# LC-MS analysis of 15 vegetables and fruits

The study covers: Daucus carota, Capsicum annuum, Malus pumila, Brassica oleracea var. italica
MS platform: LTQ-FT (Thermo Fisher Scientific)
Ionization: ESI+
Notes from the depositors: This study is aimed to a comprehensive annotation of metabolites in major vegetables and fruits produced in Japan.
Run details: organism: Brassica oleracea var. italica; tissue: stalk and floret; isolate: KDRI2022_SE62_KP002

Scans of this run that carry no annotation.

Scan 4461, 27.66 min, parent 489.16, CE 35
vs (over 60%): 327.23 / 471.12 / 479.62
s (25 to 60%): 356.04 / 372.10
m (5 to 25%): 244.74 / 472.10 / 393.60 / 459.94 / 480.24 / 449.95 / 313.50 / 342.08 / 373.86 / 243.21 / 470.09 / 357.20 / 275.23 / 399.99 / 425.23 / 360.33 / 227.88 / 332.60 / 429.88 / 326.23 / 342.86 / 199.04 / 303.24

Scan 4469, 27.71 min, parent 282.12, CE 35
vs (over 60%): 135.94

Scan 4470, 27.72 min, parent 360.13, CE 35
vs (over 60%): 180.88
s (25 to 60%): 342.25
m (5 to 25%): 146.97 / 342.99 / 350.73 / 316.25 / 129.96 / 351.42 / 134.84 / 337.02 / 147.96
w (up to 5%): 116.95 / 341.49 / 285.15 / 332.22 / 162.89 / 244.70 / 314.17 / 328.06 / 353.67 / 198.10 / 129.00 / 297.18 / 288.86 / 286.11 / 115.77 / 239.15 / 210.20

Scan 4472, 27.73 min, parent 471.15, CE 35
vs (over 60%): 146.86 / 309.02
s (25 to 60%): 291.04
m (5 to 25%): 453.28 / 452.61
w (up to 5%): 435.34 / 231.09 / 459.38 / 454.10 / 428.19 / 436.12 / 439.34 / 462.14 / 356.18 / 374.60 / 451.40 / 447.31 / 409.30 / 413.23 / 382.33 / 142.99 / 257.02 / 164.92 / 297.14 / 214.95

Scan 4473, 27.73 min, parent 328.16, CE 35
vs (over 60%): 310.65
s (25 to 60%): 148.86
m (5 to 25%): 102.93 / 318.97 / 309.56
w (up to 5%): 319.64 / 166.02 / 231.19 / 212.98 / 263.98 / 292.55 / 268.24 / 299.24 / 314.83

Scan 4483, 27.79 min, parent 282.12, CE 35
vs (over 60%): 135.88

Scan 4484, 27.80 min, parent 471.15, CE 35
vs (over 60%): 309.00 / 146.91
s (25 to 60%): 291.07
m (5 to 25%): 453.02 / 461.80
w (up to 5%): 454.56 / 356.34 / 355.67 / 435.10 / 396.07 / 405.40 / 460.00 / 451.37 / 230.89 / 165.02 / 343.03 / 273.13 / 432.44 / 226.23 / 444.29 / 380.30 / 448.81 / 404.76 / 215.11 / 244.20 / 256.31 / 424.76 / 286.41

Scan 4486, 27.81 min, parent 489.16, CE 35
vs (over 60%): 471.05 / 327.17
s (25 to 60%): 342.01 / 375.34
m (5 to 25%): 323.26 / 480.35 / 338.24 / 454.29 / 395.81 / 245.23 / 370.33 / 342.99 / 446.77 / 425.29 / 356.55 / 372.24 / 374.11 / 382.21 / 260.45 / 328.17 / 401.97 / 452.75 / 426.95 / 163.06 / 477.06 / 455.23 / 475.41 / 472.09

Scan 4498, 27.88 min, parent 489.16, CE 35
vs (over 60%): 471.27
s (25 to 60%): 479.67 / 414.24 / 327.22 / 341.11 / 425.00
m (5 to 25%): 356.06 / 470.22 / 375.84 / 472.22 / 420.28 / 245.14 / 366.20 / 357.25 / 243.10 / 442.82 / 383.24 / 468.63 / 343.00 / 466.47 / 345.05 / 426.51 / 473.95 / 370.23 / 453.55 / 297.14 / 422.74 / 281.89

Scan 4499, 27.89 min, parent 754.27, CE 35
vs (over 60%): 736.07 / 310.14 / 472.07 / 436.10
s (25 to 60%): 622.22 / 490.20 / 700.26 / 274.11 / 454.16 / 292.18 / 604.22
m (5 to 25%): 568.12 / 244.09 / 328.06 / 718.24 / 586.12 / 264.10
w (up to 5%): 282.08 / 664.67 / 726.91 / 727.83 / 538.02 / 442.12 / 680.06 / 574.20 / 742.43 / 418.34 / 625.33

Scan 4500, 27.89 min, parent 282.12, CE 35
vs (over 60%): 135.90
w (up to 5%): 264.06 / 150.04 / 273.13 / 119.94 / 120.96 / 265.96 / 237.21 / 246.12

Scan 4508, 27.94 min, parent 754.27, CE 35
vs (over 60%): 310.19 / 736.14 / 472.22
s (25 to 60%): 436.20 / 622.23 / 700.12 / 490.20 / 292.14 / 274.18
m (5 to 25%): 454.16 / 604.21 / 568.28 / 244.10 / 718.05 / 586.19 / 328.14 / 264.11
w (up to 5%): 723.52 / 625.01 / 732.12 / 591.22 / 453.51 / 495.30 / 574.46 / 444.18 / 688.15 / 549.92 / 282.27

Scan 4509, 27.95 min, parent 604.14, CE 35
vs (over 60%): 457.18 / 453.08
s (25 to 60%): 586.32 / 585.46 / 406.11 / 451.86
m (5 to 25%): 458.01 / 277.01 / 388.20 / 370.04 / 248.06 / 567.81 / 429.20 / 259.13 / 401.30 / 328.08 / 514.98 / 343.08 / 589.15 / 440.44 / 441.54 / 492.37 / 526.02 / 439.10 / 345.24 / 482.37 / 496.74 / 240.99

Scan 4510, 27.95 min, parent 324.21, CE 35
vs (over 60%): 268.15
w (up to 5%): 212.12 / 305.98 / 307.05 / 314.95 / 260.17

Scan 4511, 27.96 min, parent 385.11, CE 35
vs (over 60%): 222.99
s (25 to 60%): 367.35
m (5 to 25%): 176.93 / 285.26 / 366.60 / 270.17 / 201.17 / 174.94 / 349.19 / 375.80
w (up to 5%): 288.16 / 376.61 / 339.12 / 193.06 / 341.16 / 372.53 / 312.28 / 173.10 / 325.51 / 321.18 / 310.58 / 199.03 / 313.20 / 183.08 / 356.76 / 328.13 / 251.14 / 204.95

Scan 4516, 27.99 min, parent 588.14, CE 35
vs (over 60%): 570.38 / 569.20 / 226.76
s (25 to 60%): 476.16 / 488.30 / 523.26 / 524.04 / 426.17 / 474.25 / 347.94 / 479.62 / 578.93 / 512.30 / 244.99 / 458.99 / 571.47
m (5 to 25%): 535.17 / 272.06 / 478.33 / 471.52 / 522.57 / 578.29 / 380.72 / 514.85 / 341.11 / 455.28 / 410.85 / 342.02

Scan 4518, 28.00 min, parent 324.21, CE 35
vs (over 60%): 268.12
w (up to 5%): 212.04 / 306.03 / 315.33 / 260.07 / 307.15

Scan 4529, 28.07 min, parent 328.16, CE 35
vs (over 60%): 310.74
s (25 to 60%): 148.87
m (5 to 25%): 102.93 / 309.67
w (up to 5%): 149.96 / 263.52 / 319.88 / 319.11 / 318.42 / 292.01 / 165.97 / 286.96 / 270.34 / 229.08 / 129.96 / 282.84 / 281.93

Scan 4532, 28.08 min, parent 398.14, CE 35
vs (over 60%): 268.02
m (5 to 25%): 380.14
w (up to 5%): 388.69 / 250.95 / 339.77

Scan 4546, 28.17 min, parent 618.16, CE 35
vs (over 60%): 180.06
m (5 to 25%): 438.98 / 599.56 / 609.44 / 600.48
w (up to 5%): 581.90 / 580.69 / 553.93 / 485.12 / 245.10 / 550.85 / 517.54 / 499.99 / 591.91 / 354.26 / 454.24 / 486.03 / 441.35 / 503.33 / 588.24 / 426.27 / 402.12 / 230.74 / 605.26 / 507.59 / 209.05 / 531.76 / 603.24

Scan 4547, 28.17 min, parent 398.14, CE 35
vs (over 60%): 268.05
m (5 to 25%): 380.08
w (up to 5%): 388.88 / 250.99 / 389.64 / 353.98 / 381.13

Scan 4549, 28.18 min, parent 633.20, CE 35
vs (over 60%): 471.12
s (25 to 60%): 309.04
w (up to 5%): 615.34 / 291.05 / 486.21 / 578.65 / 531.56 / 504.30 / 543.28 / 606.31 / 579.35 / 623.98 / 501.06 / 580.03 / 556.39 / 614.28 / 453.08 / 226.97 / 569.45 / 527.32 / 544.09 / 598.17 / 276.12 / 388.73 / 528.33 / 584.17 / 502.66

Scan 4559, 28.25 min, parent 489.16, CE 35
vs (over 60%): 471.28 / 470.55
s (25 to 60%): 327.24 / 480.07
m (5 to 25%): 372.28 / 398.51 / 326.53 / 400.15 / 472.21 / 454.96 / 472.86 / 431.23 / 414.19 / 356.13 / 355.23 / 454.13 / 243.01 / 432.99 / 315.16 / 425.27 / 239.85 / 444.69 / 396.75 / 226.10 / 374.16 / 260.17 / 196.82 / 427.22

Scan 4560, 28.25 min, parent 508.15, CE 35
vs (over 60%): 225.07 / 345.97
m (5 to 25%): 490.15 / 386.77 / 498.91 / 441.85 / 457.92 / 207.00 / 493.39 / 450.55 / 402.53 / 357.24 / 432.83
w (up to 5%): 182.75 / 284.09 / 444.24 / 181.05 / 383.26 / 499.71 / 483.21 / 474.98 / 486.93 / 345.17 / 335.21 / 464.49 / 428.26 / 312.60 / 459.28

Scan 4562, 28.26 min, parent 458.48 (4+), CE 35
vs (over 60%): 573.67 / 426.02
s (25 to 60%): 567.60 / 524.44 / 473.43
m (5 to 25%): 487.62 / 414.34 / 609.54 / 430.50 / 440.88 / 449.46 / 429.66 / 548.63 / 530.52 / 537.86 / 561.75 / 509.46 / 435.97 / 575.57 / 450.11 / 581.23 / 440.17 / 709.60 / 225.93 / 543.95 / 415.27
w (up to 5%): 467.44 / 485.32

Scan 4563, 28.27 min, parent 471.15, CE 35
vs (over 60%): 309.05 / 146.90
s (25 to 60%): 291.07
m (5 to 25%): 453.19 / 452.51
w (up to 5%): 461.68 / 448.22 / 462.34 / 244.19 / 356.14 / 302.30 / 230.57 / 164.97 / 338.60 / 437.60 / 231.17 / 391.29 / 409.18 / 215.15 / 454.34 / 455.24 / 412.61 / 245.15 / 442.27 / 415.01 / 425.03 / 438.71 / 226.92

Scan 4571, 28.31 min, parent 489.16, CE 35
vs (over 60%): 471.04
m (5 to 25%): 341.36 / 342.29 / 369.97 / 369.05 / 356.19 / 327.24 / 343.29 / 471.98 / 424.57 / 326.26 / 425.60 / 353.51 / 454.19 / 460.38 / 414.20 / 177.07 / 244.27 / 189.92 / 480.35 / 338.99 / 297.36 / 455.04 / 359.95 / 383.20 / 340.13 / 412.91 / 431.87

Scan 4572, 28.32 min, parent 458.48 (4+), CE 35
vs (over 60%): 573.73 / 426.00 / 567.63
s (25 to 60%): 524.56 / 473.48 / 609.54
m (5 to 25%): 414.29 / 430.45 / 449.39 / 487.49 / 429.72 / 573.12 / 530.88 / 530.27 / 450.06 / 509.36 / 581.58 / 537.94 / 421.44 / 673.95 / 440.85 / 447.18 / 544.04 / 561.48 / 575.48 / 532.09 / 548.55 / 709.47

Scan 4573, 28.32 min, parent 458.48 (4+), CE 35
vs (over 60%): 573.62
s (25 to 60%): 567.72 / 425.98 / 473.47 / 524.57
m (5 to 25%): 449.80 / 609.53 / 430.49 / 414.28 / 487.53 / 530.48 / 509.43 / 581.53 / 561.59 / 440.72 / 537.97 / 447.27 / 421.46 / 548.39 / 673.89 / 494.96
w (up to 5%): 432.01 / 543.89 / 436.51 / 393.63 / 765.67 / 610.43 / 575.41

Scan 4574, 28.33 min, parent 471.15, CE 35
vs (over 60%): 309.02 / 146.91
s (25 to 60%): 291.05
m (5 to 25%): 453.03
w (up to 5%): 461.91 / 231.09 / 407.32 / 379.17 / 165.05 / 252.15 / 411.07 / 342.37 / 245.21 / 434.75 / 244.17 / 214.94 / 409.16 / 449.99 / 426.63
